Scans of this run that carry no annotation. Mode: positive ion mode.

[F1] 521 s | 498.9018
Other peaks, 0-25%	82.989, 148.052, 158.960, 210.941, 225.134, 227.107, 279.120, 294.677, 294.936, 361.330, 362.929, 363.930, 371.291, 430.916, 475.369, 475.934, 476.164, 496.405
Main peaks, 25-100%	226.953

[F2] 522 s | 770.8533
Other peaks, 0-25%	158.961, 170.094, 235.127, 293.881, 431.293, 435.387, 505.519, 702.873, 722.974
Main peaks, 25-100%	151.149, 159.965, 226.950, 362.898, 378.118, 431.928, 498.906, 506.341, 566.885, 634.873, 702.836, 703.853, 768.748

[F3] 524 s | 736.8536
Other peaks, 0-25%	321.368, 467.225, 600.033
Main peaks, 25-100%	226.953, 252.902, 267.118, 329.255, 341.270, 362.932, 397.157, 397.272, 401.200, 430.917, 463.892, 465.222, 465.961, 563.381, 566.886, 634.889, 733.513, 733.648, 734.456

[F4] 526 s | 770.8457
Other peaks, 0-25%	115.087, 161.019, 161.065, 161.140, 235.129, 240.820, 525.359
Main peaks, 25-100%	158.963, 226.951, 227.133, 228.954, 294.936, 362.921, 430.913, 498.902, 499.907, 566.883, 634.879, 702.851, 727.455, 738.993, 768.124

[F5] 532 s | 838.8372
Other peaks, 0-25%	268.277, 324.347, 362.788, 393.161, 431.926, 499.921, 523.249, 567.897, 592.097, 634.399, 659.942, 703.861, 770.850, 774.708, 809.011, 836.538
Main peaks, 25-100%	158.964, 226.951, 430.920, 566.889, 634.880, 702.867

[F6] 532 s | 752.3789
Main peaks, 25-100%	226.948, 300.058, 331.154, 370.206, 387.205, 462.877, 490.202, 491.159, 544.132, 613.105, 631.425, 636.853, 640.273, 643.929, 653.291, 677.326, 695.343, 709.377, 709.541, 710.386, 711.366, 712.392

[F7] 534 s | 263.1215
Other peaks, 0-25%	148.835, 169.021
Main peaks, 25-100%	178.220, 190.974, 222.181, 242.906, 249.175, 252.873, 261.025, 261.137

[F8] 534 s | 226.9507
Other peaks, 0-25%	90.978, 146.160, 159.959, 182.892, 186.982, 187.083, 191.180, 203.995, 211.106
Main peaks, 25-100%	158.963

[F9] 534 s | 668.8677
Main peaks, 25-100%	135.053, 158.962, 226.953, 243.943, 283.264, 301.028, 362.923, 395.263, 430.901, 430.942, 437.183, 464.908, 465.209, 498.917, 566.888, 634.880, 648.660, 665.393, 665.471, 666.374, 666.435, 666.656

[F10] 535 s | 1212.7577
Other peaks, 0-25%	167.146, 295.863, 297.203, 499.918, 770.849, 1111.797, 1135.957, 1145.799
Main peaks, 25-100%	161.024, 226.953, 362.977, 430.934, 492.527, 515.890, 542.420, 969.790, 970.788, 1111.399, 1144.782, 1147.444, 1178.830, 1212.760

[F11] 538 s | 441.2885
Other peaks, 0-25%	382.955
Main peaks, 25-100%	137.054, 306.885, 315.179, 357.846, 362.928, 374.908, 409.262, 438.078, 438.228, 439.237, 439.374

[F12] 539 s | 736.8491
Other peaks, 0-25%	230.935, 244.836, 364.237, 466.210, 495.270, 498.888, 636.883, 641.144, 734.665
Main peaks, 25-100%	90.980, 158.964, 226.953, 291.260, 317.214, 465.260, 566.901, 567.878, 714.789, 724.265, 733.521, 734.521, 735.244

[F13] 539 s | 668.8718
Other peaks, 0-25%	243.934, 283.084, 311.290, 330.118, 333.272, 432.919, 498.900, 499.269, 566.868, 567.901, 601.119, 665.457
Main peaks, 25-100%	158.965, 218.091, 226.956, 228.955, 264.263, 362.922, 430.918, 463.201, 634.835, 639.130

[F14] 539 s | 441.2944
Other peaks, 0-25%	280.718, 327.240, 414.995, 435.827, 439.349
Main peaks, 25-100%	184.879, 228.907, 234.033, 371.177, 402.102, 404.953, 405.794, 415.214, 438.495, 439.170, 441.292

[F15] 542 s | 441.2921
Main peaks, 25-100%	244.242, 294.192, 371.157, 374.242, 405.867, 439.341, 439.500

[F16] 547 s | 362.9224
Other peaks, 0-25%	90.984, 91.880, 96.990, 106.079, 114.923, 122.096, 125.039, 147.936, 159.010, 159.964, 160.974, 171.077, 217.052, 227.958, 245.282, 345.078, 360.239, 360.381, 361.195, 361.316
Main peaks, 25-100%	158.965, 226.949

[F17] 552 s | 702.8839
Other peaks, 0-25%	90.976, 123.114, 147.822, 158.965, 226.952, 230.929, 239.235, 284.852, 294.939, 334.236, 340.961, 360.233, 362.925, 435.167, 459.257, 498.905, 566.881, 567.893, 569.872, 617.801, 634.884
Main peaks, 25-100%	430.916

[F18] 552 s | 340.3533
Other peaks, 0-25%	135.023
Main peaks, 25-100%	135.003, 184.884, 227.220, 301.135, 310.294, 317.172, 321.318, 329.266, 338.108, 338.343

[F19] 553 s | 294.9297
Other peaks, 0-25%	97.025, 106.853, 165.142, 206.030, 225.110, 227.749, 227.962, 229.262, 235.122, 274.913, 293.111, 293.140
Main peaks, 25-100%	158.963, 226.952

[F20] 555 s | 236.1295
Main peaks, 25-100%	170.939, 194.062, 200.922, 208.954

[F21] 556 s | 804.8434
Main peaks, 25-100%	113.102, 158.971, 226.950, 300.199, 329.226, 362.932, 430.915, 497.181, 498.900, 566.882, 634.869, 642.168, 666.825, 668.189, 669.187, 693.468, 740.147, 787.502, 801.595, 802.045, 802.609, 802.818

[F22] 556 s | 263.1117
Other peaks, 0-25%	196.212
Main peaks, 25-100%	222.181, 242.867, 261.129, 261.176

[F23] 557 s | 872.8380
Other peaks, 0-25%	194.197, 228.952, 268.953, 298.916, 318.872, 325.208, 362.920, 437.179, 498.900, 566.894, 581.126, 634.875, 635.869, 669.193, 691.280, 840.302, 852.345, 853.618, 870.751
Main peaks, 25-100%	158.961, 226.951, 227.955

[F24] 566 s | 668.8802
Other peaks, 0-25%	498.911, 629.481
Main peaks, 25-100%	158.965, 159.970, 203.016, 226.950, 325.818, 362.937, 430.914, 461.148, 465.222, 488.318, 491.239, 566.893, 594.467, 598.288, 598.390, 634.882, 635.899, 665.434, 665.562, 665.626

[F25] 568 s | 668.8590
Main peaks, 25-100%	154.191, 158.962, 226.953, 227.962, 228.967, 230.926, 246.031, 298.907, 311.291, 362.937, 384.386, 398.853, 430.914, 431.919, 498.898, 515.349, 597.382, 633.823, 634.862, 634.881, 644.076, 647.409

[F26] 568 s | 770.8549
Other peaks, 0-25%	111.043, 265.883, 276.946, 350.251, 369.896, 639.150, 768.499, 768.902
Main peaks, 25-100%	158.963, 226.950, 285.070, 362.924, 430.910, 498.904, 566.887, 634.876, 702.871, 748.563, 749.184, 767.520, 767.760, 768.201

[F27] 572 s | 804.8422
Main peaks, 25-100%	134.014, 158.963, 195.042, 226.954, 227.959, 235.131, 270.961, 294.936, 298.282, 298.354, 323.237, 362.929, 430.924, 566.899, 634.860, 696.901, 702.848, 748.155, 770.847, 771.852, 779.113, 785.537

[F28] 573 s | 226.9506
Other peaks, 0-25%	195.097
Main peaks, 25-100%	90.978, 158.965, 201.959, 211.126, 212.140, 225.110, 225.134

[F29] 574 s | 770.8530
Other peaks, 0-25%	198.089, 294.943, 301.221, 354.893, 431.923, 457.127, 702.826, 702.862, 750.487, 757.225, 767.887, 768.146, 768.500, 768.996
Main peaks, 25-100%	158.962, 226.952, 362.920, 430.921, 498.906, 566.888, 634.860, 768.215

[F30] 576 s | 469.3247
Main peaks, 25-100%	200.948, 265.955, 285.813, 329.172, 408.224, 425.288, 450.998, 466.313, 467.297

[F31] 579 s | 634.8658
Other peaks, 0-25%	193.195, 226.103, 226.166, 251.256, 311.298, 332.836, 361.137, 431.860, 431.955, 551.324, 563.367, 567.883, 615.305, 631.434
Main peaks, 25-100%	158.966, 226.952, 294.940, 362.926, 363.936, 364.929, 430.914, 498.912

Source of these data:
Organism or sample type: Homo sapiens
Instrument: maXis
Preparation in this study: Skin swabs extracted in 50% ethanol, analysed by LC-MS/MS on a Bruker maXis qTOF.
Sample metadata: time: day 9; material: facial skin swab
Project: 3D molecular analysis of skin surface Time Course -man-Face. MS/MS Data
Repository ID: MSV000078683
